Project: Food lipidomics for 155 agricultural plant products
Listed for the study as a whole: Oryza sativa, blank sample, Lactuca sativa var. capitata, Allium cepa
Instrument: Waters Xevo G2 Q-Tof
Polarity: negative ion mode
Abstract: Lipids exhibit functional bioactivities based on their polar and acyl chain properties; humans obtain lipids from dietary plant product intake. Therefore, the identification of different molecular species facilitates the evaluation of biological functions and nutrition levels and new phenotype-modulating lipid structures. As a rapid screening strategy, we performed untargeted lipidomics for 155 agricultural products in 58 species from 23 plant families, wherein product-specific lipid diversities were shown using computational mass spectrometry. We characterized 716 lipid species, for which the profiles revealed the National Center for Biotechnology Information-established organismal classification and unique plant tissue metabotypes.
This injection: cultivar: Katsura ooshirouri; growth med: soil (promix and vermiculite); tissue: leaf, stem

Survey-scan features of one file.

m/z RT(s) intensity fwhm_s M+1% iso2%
981.521 301 3.7e2 2 - -
159.978 301 3.1e2 5 - -
101.936 301 2.5e2 2 - -
820.579 301 2.1e2 2 - -
818.552 301 2.0e2 3 - -
197.806 301 5.8e2 3 - -
847.583 301 2.9e2 3 - -
842.585 302 4.0e2 1 - -
955.546 302 2.0e2 2 - -
866.630 302 6.7e2 1 - -
803.575 302 5.1e2 4 - -
974.701 302 4.9e2 2 - -
144.886 302 4.2e2 2 - -
788.613 302 4.0e2 2 - -
783.571 302 2.4e2 4 - -
142.880 302 4.6e2 2 - -
1008.496 302 2.2e2 2 - -
1111.486 302 2.4e2 1 75 -
830.597 303 6.5e2 1 - -
1000.527 303 4.0e2 6 - -
142.884 303 2.8e2 5 - -
926.619 303 5.4e2 2 - -
440.426 303 3.4e2 2 - -
691.432 303 5.7e2 6 - -
782.575 303 5.6e2 4 - -
987.496 303 5.0e2 3 - -
219.847 303 4.6e2 1 - -
221.842 303 2.4e2 3 - -
847.570 303 1.9e2 2 - -
982.527 303 3.6e2 1 - -
989.492 303 2.4e2 2 - -
148.049 303 2.2e2 3 - -
195.814 304 7.1e2 1 - -
671.467 304 6.2e2 3 - -
914.686 304 4.8e2 2 - -
322.716 304 4.6e2 6 - -
1015.501 304 3.7e2 2 - -
1037.519 304 3.3e2 2 - -
801.547 304 3.2e2 4 - -
1083.503 304 2.5e2 3 84 -
956.530 304 5.8e2 3 - -
867.639 304 5.8e2 5 - -
768.557 304 5.8e2 2 - -
926.632 304 5.5e2 2 - -
990.656 304 3.8e2 1 - -
533.430 304 2.3e2 2 - -
913.668 304 2.2e2 2 - -
927.616 304 3.2e2 5 - -
694.459 304 2.9e2 3 - -
857.616 304 3.4e2 4 - -
1008.541 305 4.4e2 2 - -
1067.518 305 3.6e2 2 - -
968.510 305 2.8e2 2 - -
101.937 305 2.1e2 2 - -
988.509 305 6.1e2 2 - -
893.659 305 3.5e2 2 - -
841.580 305 5.6e2 2 - -
1068.506 305 4.2e2 3 - -
144.882 305 3.0e2 3 - -
670.453 305 4.7e2 3 - -
1021.519 305 2.3e2 2 - -
987.508 306 6.9e2 2 - -
199.807 306 5.4e2 4 - -
854.593 306 3.6e2 4 - -
107.025 306 2.7e2 5 - -
828.574 306 2.5e2 2 - -
1037.509 306 2.2e2 2 - -
957.535 306 2.1e2 3 - -
136.053 306 2.0e2 2 - -
691.440 306 3.4e2 2 - -
523.485 306 2.8e2 1 - -
996.542 306 2.6e2 2 - -
1006.518 306 2.4e2 3 - -
829.595 306 2.7e2 4 - -
857.605 306 2.4e2 3 - -
1014.526 307 4.8e2 5 - -
1021.477 307 4.0e2 1 - -
695.461 307 3.1e2 2 - -
951.504 307 5.3e2 3 - -
1069.508 307 3.1e2 2 - -
822.532 307 3.1e2 2 - -
221.842 307 3.8e2 2 - -
820.569 307 3.4e2 3 - -
1038.516 307 3.0e2 4 - -
134.037 307 2.8e2 2 - -
159.978 307 2.3e2 2 - -
637.509 307 2.0e2 2 - -
830.596 307 5.7e2 2 - -
1067.507 307 3.5e2 3 - -
802.565 308 5.2e2 2 - -
943.501 308 3.6e2 4 - -
973.539 308 2.7e2 2 - -
156.983 308 2.6e2 1 - -
859.622 308 2.4e2 2 - -
854.584 308 2.1e2 2 - -
800.539 308 4.1e2 1 - -
124.053 308 2.7e2 2 - -
1022.490 308 3.5e2 5 - -
962.525 308 2.0e2 3 - -
988.508 308 6.7e2 1 - -
1015.515 308 3.2e2 6 - -
121.039 308 3.0e2 1 - -
144.884 308 2.4e2 3 - -
134.899 308 2.1e2 2 - -
627.551 309 4.6e2 2 - -
1012.535 309 2.9e2 5 - -
999.531 309 6.6e2 3 - -
832.606 309 6.5e2 2 - -
671.465 309 6.4e2 4 - -
828.577 309 4.2e2 3 - -
843.589 309 4.1e2 5 - -
959.494 309 5.8e2 5 - -
611.563 309 3.7e2 2 - -
255.826 309 2.2e2 3 - -
136.053 309 2.0e2 5 - -
999.516 309 7.1e2 5 - -
952.512 309 5.4e2 2 - -
1083.504 310 5.0e2 2 - -
695.469 310 3.2e2 2 - -
723.538 310 3.1e2 2 - -
962.509 310 2.8e2 3 - -
771.577 310 5.3e2 1 - -
973.522 310 3.9e2 3 - -
1084.493 310 4.4e2 3 - -
599.527 310 3.4e2 2 - -
1012.584 310 3.3e2 3 - -
691.431 310 2.8e2 2 - -
1039.512 310 2.2e2 3 - -
996.506 310 2.0e2 2 - -
842.588 310 7.1e2 7 - -
877.622 310 5.5e2 4 83 -
199.803 310 4.9e2 5 - -
800.546 310 3.8e2 2 - -
1021.477 310 3.3e2 3 - -
627.543 310 2.6e2 3 - -
1055.495 310 2.2e2 2 - -
600.536 310 2.2e2 3 - -
106.043 311 2.0e2 3 - -
697.488 311 1.9e2 2 - -
987.510 311 6.9e2 3 - -
803.558 311 5.9e2 2 - -
219.846 311 5.4e2 2 - -
1021.492 311 4.5e2 3 - -
688.570 311 7.0e2 2 65 -
670.456 311 3.7e2 2 - -
814.567 311 3.3e2 7 - -
829.579 311 3.0e2 4 - -
695.458 311 2.9e2 2 - -
101.934 311 2.8e2 3 - -
988.710 311 6.7e2 4 - -
1084.508 311 4.6e2 3 - -
1038.522 311 2.7e2 2 - -
439.413 311 2.7e2 3 - -
1012.521 311 2.5e2 7 - -
804.655 311 2.3e2 2 - -
846.622 311 2.0e2 2 - -
961.489 312 3.8e2 3 - -
123.057 312 2.8e2 5 - -
221.844 312 7.2e2 6 - -
856.645 312 4.1e2 3 - -
1039.569 312 2.4e2 12 - -
162.836 312 2.3e2 3 - -
199.807 313 6.8e2 8 - -
1011.559 313 6.2e2 14 - -
1031.545 313 5.1e2 11 - -
182.840 313 4.4e2 3 - -
1026.568 313 3.5e2 12 - -
1029.553 313 3.1e2 4 - -
1096.484 313 2.4e2 10 - -
1056.559 314 5.8e2 8 - -
257.815 314 5.1e2 9 - -
1015.564 314 4.4e2 6 - -
255.826 314 4.0e2 5 - -
993.541 314 3.7e2 7 - -
984.543 314 2.5e2 6 - -
1049.502 315 6.3e2 9 - -
1087.436 315 5.1e2 8 - -
1024.538 315 3.6e2 12 - -
965.538 315 3.2e2 8 - -
1016.531 315 3.2e2 9 - -
936.571 315 2.8e2 10 - -
1041.575 315 2.6e2 8 - -
1045.584 315 2.2e2 8 - -
1037.468 317 4.3e2 7 - -
985.543 317 4.2e2 8 - -
1028.442 317 4.0e2 8 89 -
1073.571 317 2.2e2 10 - -
990.569 318 7.3e2 9 - -
1004.559 318 7.1e2 11 - -
1013.561 318 5.7e2 12 - -
134.896 318 5.6e2 9 - -
1025.554 318 3.2e2 8 - -
1069.374 318 3.2e2 9 - -
1074.392 318 3.1e2 6 - -
1006.527 319 6.0e2 8 - -
1021.527 319 4.2e2 8 - -
968.543 319 3.7e2 11 - -
1030.565 319 3.4e2 10 - -
1075.582 319 3.3e2 10 - -
1063.585 319 3.1e2 9 - -
1027.579 319 3.0e2 9 - -
1036.566 319 2.1e2 13 - -
961.540 321 4.9e2 6 80 -
1012.563 321 3.9e2 7 - -
931.520 321 3.3e2 11 - -
1060.583 321 2.8e2 12 - -
1044.567 321 2.6e2 7 - -
885.651 324 2.2e2 4 - -
695.473 324 2.2e2 7 - -
101.933 324 2.0e2 5 - -
134.033 324 1.9e2 6 - -
693.448 325 5.5e2 3 - -
1005.530 325 4.3e2 2 - -
897.638 325 4.3e2 3 - -
1111.527 325 4.0e2 3 - -
121.038 325 3.1e2 3 - -
987.518 325 2.3e2 4 - -
802.571 325 4.3e2 4 - -
995.583 325 3.9e2 5 - -
841.582 325 3.2e2 2 - -
547.469 325 2.3e2 4 - -
1051.528 325 3.9e2 2 - -
976.545 325 3.1e2 3 - -
1021.557 325 2.2e2 3 - -
830.567 325 1.9e2 2 - -
137.037 325 4.9e2 2 - -
695.458 325 4.0e2 3 - -
672.477 326 2.4e2 2 - -
1007.532 326 2.3e2 4 - -
683.603 326 7.1e2 4 - -
826.586 326 6.2e2 4 - -
699.591 326 5.6e2 3 - -
1000.562 326 5.2e2 2 - -
842.595 326 4.0e2 7 - -
121.043 326 3.8e2 2 - -
691.438 326 3.8e2 5 - -
107.023 326 2.4e2 3 - -
928.499 327 3.2e2 2 - -
795.602 327 4.9e2 2 - -
730.605 327 4.9e2 2 - -
909.693 327 4.9e2 3 - -
908.699 327 3.1e2 4 - -
142.884 327 2.8e2 6 - -
967.555 327 2.6e2 2 66 -
1002.514 327 2.5e2 2 - -
751.627 327 2.5e2 4 - -
672.563 327 2.4e2 4 - -
694.457 327 2.3e2 3 - -
913.665 327 2.3e2 2 - -
981.558 327 1.9e2 3 - -
670.452 328 4.7e2 11 - -
666.608 328 4.6e2 4 - -
952.543 328 4.0e2 3 - -
977.575 328 3.5e2 2 - -
199.803 328 3.2e2 5 - -
926.600 328 2.4e2 2 - -
954.539 328 4.9e2 3 - -
826.669 328 3.6e2 3 - -
703.581 328 2.8e2 4 - -
127.049 328 2.8e2 4 - -
953.512 328 2.5e2 4 - -
939.665 328 4.4e2 3 - -
1002.741 328 3.4e2 2 - -
1006.501 328 2.0e2 3 - -
998.577 329 3.9e2 3 - -
672.577 329 3.9e2 2 - -
692.441 329 2.2e2 2 - -
1077.729 329 6.5e2 4 - -
123.056 329 4.0e2 4 - -
830.598 329 3.5e2 2 - -
938.662 329 3.4e2 4 - -
797.579 329 3.0e2 3 - -
954.647 329 4.7e2 2 - -
802.557 329 3.6e2 2 - -
409.404 330 7.2e2 4 - -
801.586 330 6.3e2 3 - -
144.882 330 3.4e2 22 - -
691.434 330 3.4e2 1 - -
148.051 330 3.3e2 4 - -
829.612 330 2.4e2 3 - -
1049.732 330 3.4e2 3 - -
134.034 330 2.9e2 2 - -
1072.698 330 2.4e2 2 - -
843.597 330 2.0e2 3 - -
144.880 330 5.4e2 2 - -
1001.693 330 2.2e2 4 - -
985.636 331 6.8e2 2 - -
1071.718 331 5.2e2 4 - -
952.520 331 4.6e2 5 - -
801.599 331 4.5e2 5 - -
719.456 331 3.8e2 3 - -
882.627 331 3.7e2 2 - -
971.686 331 2.4e2 3 - -
320.718 331 3.0e2 4 - -
941.706 332 6.3e2 5 - -
896.648 332 4.6e2 3 - -
299.203 332 3.5e2 3 - -
885.635 332 3.1e2 4 - -
797.596 332 2.3e2 4 - -
695.479 332 2.1e2 5 - -
998.557 332 5.8e2 4 - -
970.680 333 4.5e2 5 - -
842.587 333 2.4e2 4 - -
1112.550 333 2.0e2 5 - -
986.544 333 3.1e2 7 - -
937.698 334 5.4e2 7 - -
1019.539 334 2.3e2 8 - -
996.561 335 6.6e2 5 - -
1005.519 335 5.8e2 5 - -
1007.550 335 4.7e2 3 - -
1015.570 335 4.6e2 6 - -
1017.581 335 3.9e2 3 - -
1027.584 335 2.0e2 6 - -
981.547 336 5.3e2 5 55 -
980.546 336 3.5e2 8 - -
221.846 336 3.4e2 5 - -
1033.560 336 3.2e2 5 - -
160.843 336 2.0e2 5 - -
195.812 337 7.2e2 8 - -
995.563 337 5.8e2 5 - -
1049.519 337 5.8e2 5 - -
1011.561 337 3.7e2 6 82 -
963.521 337 3.3e2 5 - -
967.544 337 3.1e2 9 79 -
1087.452 337 1.9e2 6 - -
992.522 337 4.0e2 5 - -
961.546 337 3.1e2 4 - -
255.822 337 2.9e2 5 - -
856.624 337 2.8e2 5 - -
1084.471 337 2.3e2 5 - -
983.543 338 3.4e2 5 - -
136.892 338 2.1e2 8 - -
868.613 340 6.5e2 11 - -
721.485 340 5.0e2 7 - -
989.490 340 4.9e2 4 - -
896.674 340 3.1e2 4 - -
996.590 340 1.9e2 7 - -
855.638 340 3.4e2 5 - -
638.596 340 3.2e2 4 - -
691.434 340 2.8e2 11 - -
800.538 340 2.5e2 9 - -
795.611 340 2.3e2 11 - -
885.687 341 5.7e2 7 66 -
624.491 341 4.7e2 5 - -
697.617 341 4.6e2 6 - -
322.714 341 2.3e2 7 - -
481.464 342 4.6e2 3 - -
713.605 342 4.5e2 4 - -
895.661 342 2.7e2 11 - -
219.842 342 2.4e2 8 - -
780.595 344 2.4e2 7 - -
764.645 345 7.0e2 7 - -
559.479 345 5.6e2 7 - -
871.620 345 4.8e2 5 - -
955.732 345 4.8e2 7 - -
909.601 345 4.1e2 4 - -
1079.729 345 3.5e2 7 - -
925.548 345 2.5e2 7 - -
876.618 345 2.4e2 8 - -
798.610 346 5.6e2 2 - -
919.738 346 4.0e2 4 - -
976.740 346 3.9e2 6 - -
827.624 346 3.9e2 5 - -
954.735 346 3.8e2 4 - -
673.457 346 2.5e2 7 - -
1052.760 347 3.4e2 6 - -
573.498 347 3.2e2 6 - -
951.503 348 2.3e2 9 - -
671.465 349 6.8e2 4 - -
984.697 349 4.6e2 6 - -
1032.681 349 3.7e2 7 - -
887.609 349 3.6e2 8 - -
320.716 349 2.5e2 4 - -
988.646 349 2.3e2 7 - -
946.730 349 2.0e2 4 - -
485.283 349 2.7e2 3 - -
968.675 350 6.2e2 2 - -
922.587 350 4.7e2 4 - -
910.681 350 2.6e2 3 - -
956.529 350 2.1e2 2 - -
195.813 350 5.3e2 3 - -
981.720 350 5.2e2 6 - -
693.449 350 5.0e2 3 - -
922.603 350 4.9e2 3 - -
802.542 350 2.8e2 3 - -
970.666 350 2.5e2 4 - -
892.614 350 2.2e2 2 - -
672.469 350 3.7e2 3 - -
940.557 350 2.5e2 1 - -
983.726 350 2.3e2 3 - -
1074.727 351 2.8e2 4 - -
531.462 351 2.1e2 2 - -
754.431 351 2.1e2 2 - -
322.722 351 3.6e2 2 - -
670.449 351 2.9e2 2 - -
159.977 351 2.7e2 6 - -
935.691 351 2.6e2 1 - -
558.476 351 2.5e2 3 - -
123.060 351 2.4e2 1 - -
671.472 351 5.8e2 1 - -
